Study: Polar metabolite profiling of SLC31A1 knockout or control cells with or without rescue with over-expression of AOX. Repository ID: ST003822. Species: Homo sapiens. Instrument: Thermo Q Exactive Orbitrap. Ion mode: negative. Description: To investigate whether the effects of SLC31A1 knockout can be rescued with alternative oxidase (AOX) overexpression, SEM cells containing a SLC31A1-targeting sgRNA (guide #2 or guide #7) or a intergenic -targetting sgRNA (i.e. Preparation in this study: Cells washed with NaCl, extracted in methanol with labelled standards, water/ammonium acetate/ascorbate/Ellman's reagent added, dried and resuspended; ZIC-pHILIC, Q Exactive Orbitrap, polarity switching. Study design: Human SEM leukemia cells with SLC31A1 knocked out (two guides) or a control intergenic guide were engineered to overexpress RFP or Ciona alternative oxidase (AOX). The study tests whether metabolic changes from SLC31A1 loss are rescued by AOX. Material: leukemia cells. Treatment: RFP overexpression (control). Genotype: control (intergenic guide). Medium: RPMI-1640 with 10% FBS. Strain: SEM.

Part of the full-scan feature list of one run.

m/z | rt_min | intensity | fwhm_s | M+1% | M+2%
381.049 | 8.51 | 2.4e5 | 4 | - | -
276.988 | 8.51 | 2.3e5 | 4 | - | -
350.977 | 8.51 | 1.9e5 | 6 | - | -
495.079 | 8.51 | 1.2e5 | 6 | - | -
274.057 | 8.51 | 1.1e5 | 6 | - | -
275.014 | 8.51 | 9.6e4 | 4 | - | -
291.072 | 8.51 | 7.8e5 | 27 | - | -
85.030 | 8.51 | 6.2e5 | 15 | - | -
312.066 | 8.51 | 4.2e5 | 12 | - | -
212.003 | 8.51 | 2.7e5 | 25 | - | -
193.036 | 8.51 | 2.5e5 | 18 | - | -
123.009 | 8.51 | 2.3e5 | 6 | - | -
373.045 | 8.51 | 1.4e5 | 13 | - | -
292.088 | 8.51 | 8.7e4 | 4 | - | -
304.039 | 8.51 | 8.3e4 | 6 | - | -
165.034 | 8.54 | 9.6e5 | 10 | - | -
154.062 | 8.54 | 6.0e5 | 15 | - | -
331.088 | 8.54 | 3.8e5 | 10 | - | -
157.124 | 8.54 | 3.3e5 | 27 | - | -
110.025 | 8.54 | 2.7e5 | 33 | - | -
215.033 | 8.54 | 2.2e5 | 27 | - | -
179.020 | 8.54 | 1.9e5 | 10 | - | -
118.030 | 8.54 | 1.4e5 | 9 | - | -
309.083 | 8.54 | 1.2e5 | 16 | - | -
112.012 | 8.54 | 1.2e5 | 7 | - | -
198.986 | 8.54 | 1.2e5 | 21 | - | -
238.979 | 8.54 | 1.2e5 | 6 | - | -
221.067 | 8.54 | 1.1e5 | 7 | - | -
115.077 | 8.54 | 1.0e5 | 7 | - | -
313.067 | 8.54 | 8.9e4 | 13 | - | -
383.986 | 8.54 | 8.3e4 | 16 | - | -
440.093 | 8.54 | 7.7e4 | 10 | - | -
223.046 | 8.56 | 3.2e5 | 19 | - | -
333.047 | 8.56 | 3.1e5 | 19 | - | -
95.980 | 8.56 | 2.4e5 | 31 | - | -
221.030 | 8.56 | 2.2e5 | 7 | - | -
100.012 | 8.56 | 1.3e5 | 10 | - | -
157.051 | 8.56 | 1.0e5 | 7 | - | -
381.031 | 8.56 | 9.9e4 | 6 | - | -
269.030 | 8.56 | 9.8e4 | 4 | - | -
243.084 | 8.56 | 8.7e4 | 3 | - | -
329.053 | 8.56 | 8.1e4 | 4 | - | -
439.149 | 8.58 | 4.2e5 | 10 | 25 | 4
379.051 | 8.58 | 1.4e5 | 16 | - | -
469.084 | 8.58 | 9.0e4 | 7 | - | -
364.058 | 8.59 | 7.9e5 | 9 | - | -
383.047 | 8.59 | 6.2e5 | 9 | 17 | -
163.074 | 8.59 | 6.1e5 | 15 | - | -
383.065 | 8.59 | 3.2e5 | 16 | - | -
439.091 | 8.59 | 3.2e5 | 12 | - | -
419.064 | 8.59 | 2.8e5 | 10 | 24 | -
351.094 | 8.59 | 2.2e5 | 36 | - | -
72.993 | 8.59 | 2.0e5 | 7 | - | -
228.000 | 8.59 | 2.0e5 | 22 | - | -
142.015 | 8.59 | 1.8e5 | 16 | - | -
189.041 | 8.59 | 1.5e5 | 6 | - | -
401.057 | 8.59 | 1.5e5 | 9 | - | -
422.144 | 8.59 | 1.5e5 | 7 | 13 | -
127.040 | 8.59 | 1.4e5 | 16 | - | -
438.095 | 8.59 | 1.4e5 | 9 | - | -
144.031 | 8.59 | 1.3e5 | 9 | - | -
462.079 | 8.59 | 1.3e5 | 13 | - | -
336.047 | 8.59 | 1.2e5 | 9 | - | -
371.048 | 8.59 | 1.2e5 | 6 | - | -
665.123 | 8.59 | 1.2e5 | 12 | - | -
90.028 | 8.59 | 9.5e4 | 7 | - | -
418.069 | 8.59 | 9.1e4 | 12 | - | -
521.116 | 8.59 | 8.8e4 | 9 | - | -
431.065 | 8.59 | 8.4e4 | 7 | - | -
428.096 | 8.59 | 7.7e4 | 4 | - | -
545.082 | 8.59 | 7.5e4 | 6 | - | -
145.010 | 8.61 | 7.9e5 | 6 | - | -
292.073 | 8.61 | 3.8e5 | 9 | - | -
664.120 | 8.61 | 3.5e5 | 13 | - | -
144.969 | 8.61 | 2.9e5 | 6 | - | -
381.085 | 8.61 | 2.8e5 | 7 | - | -
246.034 | 8.61 | 2.7e5 | 16 | - | -
256.096 | 8.61 | 2.4e5 | 10 | - | -
145.051 | 8.61 | 2.1e5 | 6 | - | -
448.123 | 8.61 | 1.4e5 | 6 | - | -
163.061 | 8.61 | 1.3e5 | 9 | - | -
402.118 | 8.61 | 1.2e5 | 7 | - | -
513.089 | 8.61 | 8.7e4 | 13 | - | -
387.060 | 8.61 | 8.4e4 | 21 | - | -
307.067 | 8.61 | 8.2e4 | 12 | - | -
369.004 | 8.63 | 1.4e5 | 21 | - | -
390.037 | 8.63 | 1.1e5 | 12 | - | -
437.080 | 8.63 | 9.2e4 | 16 | - | -
331.556 | 8.63 | 7.5e4 | 6 | - | -
192.023 | 8.64 | 1.0e6 | 16 | - | -
171.007 | 8.64 | 8.5e5 | 10 | - | -
461.075 | 8.64 | 6.2e5 | 14 | - | -
318.097 | 8.64 | 5.0e5 | 10 | 19 | -
242.080 | 8.64 | 4.7e5 | 9 | - | -
145.062 | 8.64 | 3.2e5 | 6 | - | -
197.022 | 8.64 | 2.4e5 | 6 | - | -
153.019 | 8.64 | 1.9e5 | 31 | - | -
130.999 | 8.64 | 1.4e5 | 9 | - | -
124.988 | 8.64 | 1.3e5 | 10 | - | -
294.070 | 8.64 | 1.2e5 | 7 | - | -
445.100 | 8.64 | 1.1e5 | 7 | - | -
267.073 | 8.64 | 1.1e5 | 7 | - | -
258.985 | 8.64 | 7.5e4 | 3 | - | -
395.064 | 8.64 | 7.5e4 | 3 | - | -
319.049 | 8.66 | 8.0e5 | 6 | - | -
363.057 | 8.66 | 4.6e5 | 13 | - | -
266.060 | 8.66 | 3.0e5 | 16 | - | -
321.082 | 8.66 | 2.0e5 | 15 | - | -
318.052 | 8.66 | 2.0e5 | 10 | - | -
92.048 | 8.66 | 1.6e5 | 6 | - | -
319.079 | 8.66 | 1.1e5 | 9 | - | -
389.035 | 8.66 | 9.5e4 | 6 | - | -
399.079 | 8.66 | 9.4e4 | 6 | - | -
409.044 | 8.66 | 9.3e4 | 4 | - | -
304.062 | 8.66 | 7.8e4 | 6 | 16 | -
348.063 | 8.68 | 7.7e5 | 9 | - | -
449.076 | 8.68 | 2.8e5 | 13 | 41 | -
382.065 | 8.68 | 1.1e5 | 19 | - | -
76.970 | 8.69 | 4.4e5 | 33 | - | -
226.018 | 8.69 | 3.4e5 | 34 | 5 | -
346.047 | 8.69 | 2.0e5 | 3 | - | -
391.053 | 8.69 | 2.0e5 | 7 | - | -
116.035 | 8.69 | 1.9e5 | 10 | - | -
331.049 | 8.69 | 1.9e5 | 9 | - | -
460.079 | 8.69 | 1.8e5 | 15 | - | -
413.095 | 8.69 | 1.7e5 | 4 | - | -
248.050 | 8.69 | 1.5e5 | 4 | - | -
263.002 | 8.69 | 1.4e5 | 7 | - | -
256.237 | 8.69 | 1.4e5 | 12 | - | -
379.070 | 8.69 | 1.3e5 | 13 | - | -
301.057 | 8.69 | 1.3e5 | 3 | - | -
429.049 | 8.71 | 1.2e5 | 12 | - | -
448.079 | 8.71 | 8.7e4 | 19 | - | -
174.959 | 8.71 | 8.1e5 | 4 | - | -
152.989 | 8.71 | 5.6e5 | 34 | - | -
376.042 | 8.71 | 3.3e5 | 9 | - | -
233.067 | 8.71 | 2.1e5 | 4 | - | -
267.061 | 8.71 | 1.6e5 | 4 | - | -
322.050 | 8.71 | 1.6e5 | 7 | - | -
354.997 | 8.71 | 1.5e5 | 7 | - | -
323.025 | 8.71 | 1.5e5 | 4 | - | -
557.144 | 8.73 | 9.5e4 | 10 | - | -
432.128 | 8.74 | 7.2e5 | 8 | - | -
353.993 | 8.74 | 6.7e5 | 12 | - | -
373.077 | 8.74 | 6.0e5 | 6 | - | -
456.087 | 8.74 | 5.1e5 | 12 | - | -
302.035 | 8.74 | 4.7e5 | 4 | - | -
608.161 | 8.74 | 4.4e5 | 10 | 18 | -
102.020 | 8.74 | 4.1e5 | 36 | - | -
421.062 | 8.74 | 3.1e5 | 9 | - | -
278.060 | 8.74 | 3.0e5 | 4 | - | -
342.077 | 8.74 | 3.0e5 | 9 | - | -
307.049 | 8.76 | 1.6e6 | 6 | - | -
347.044 | 8.76 | 1.5e6 | 6 | - | -
363.038 | 8.76 | 1.5e6 | 6 | - | -
257.982 | 8.76 | 1.3e6 | 6 | - | -
374.042 | 8.76 | 1.0e6 | 44 | - | -
571.000 | 8.76 | 6.7e5 | 6 | 25 | -
306.053 | 8.76 | 4.0e5 | 6 | - | -
362.041 | 8.76 | 3.6e5 | 6 | - | -
276.988 | 8.76 | 1.2e5 | 4 | - | -
260.993 | 8.76 | 1.2e5 | 6 | - | -
426.937 | 8.76 | 8.5e4 | 6 | - | -
322.022 | 8.76 | 5.6e5 | 12 | - | -
271.004 | 8.76 | 3.4e5 | 7 | - | -
619.100 | 8.76 | 3.3e5 | 13 | - | -
489.069 | 8.76 | 3.3e5 | 9 | - | -
392.052 | 8.76 | 2.9e5 | 4 | - | -
417.068 | 8.76 | 2.6e5 | 4 | - | -
98.025 | 8.76 | 2.4e5 | 16 | - | -
175.315 | 8.79 | 9.4e5 | 15 | - | -
365.037 | 8.79 | 5.1e5 | 17 | - | -
389.013 | 8.79 | 4.0e5 | 24 | - | -
349.079 | 8.79 | 3.4e5 | 4 | - | -
549.059 | 8.79 | 3.3e5 | 22 | 21 | -
350.048 | 8.79 | 3.2e5 | 4 | - | -
349.043 | 8.79 | 2.9e5 | 3 | - | -
182.010 | 8.81 | 7.3e5 | 106 | - | -
126.003 | 8.81 | 7.0e5 | 13 | - | -
343.042 | 8.81 | 3.7e5 | 4 | - | -
393.014 | 8.81 | 3.1e5 | 25 | 16 | -
131.035 | 8.84 | 1.4e6 | 24 | - | -
257.981 | 8.84 | 3.6e5 | 4 | - | -
440.106 | 8.84 | 3.5e5 | 10 | - | -
571.000 | 8.84 | 3.4e5 | 4 | - | -
376.006 | 8.86 | 8.2e4 | 22 | - | -
174.733 | 8.86 | 7.4e5 | 9 | - | -
471.071 | 8.86 | 6.4e5 | 12 | 10 | 5
253.057 | 8.86 | 3.6e5 | 4 | - | -
311.063 | 8.86 | 3.5e5 | 4 | - | -
308.982 | 8.86 | 2.6e5 | 4 | - | -
678.140 | 8.88 | 1.3e5 | 15 | - | -
176.020 | 8.89 | 1.5e6 | 24 | - | -
157.014 | 8.89 | 8.8e5 | 18 | - | -
264.073 | 8.89 | 5.7e5 | 19 | 4 | -
361.048 | 8.89 | 4.4e5 | 24 | - | -
226.019 | 8.89 | 3.5e5 | 4 | - | -
349.079 | 8.89 | 3.1e5 | 4 | - | -
319.049 | 8.89 | 3.0e5 | 4 | - | -
693.123 | 8.89 | 3.0e5 | 6 | 13 | -
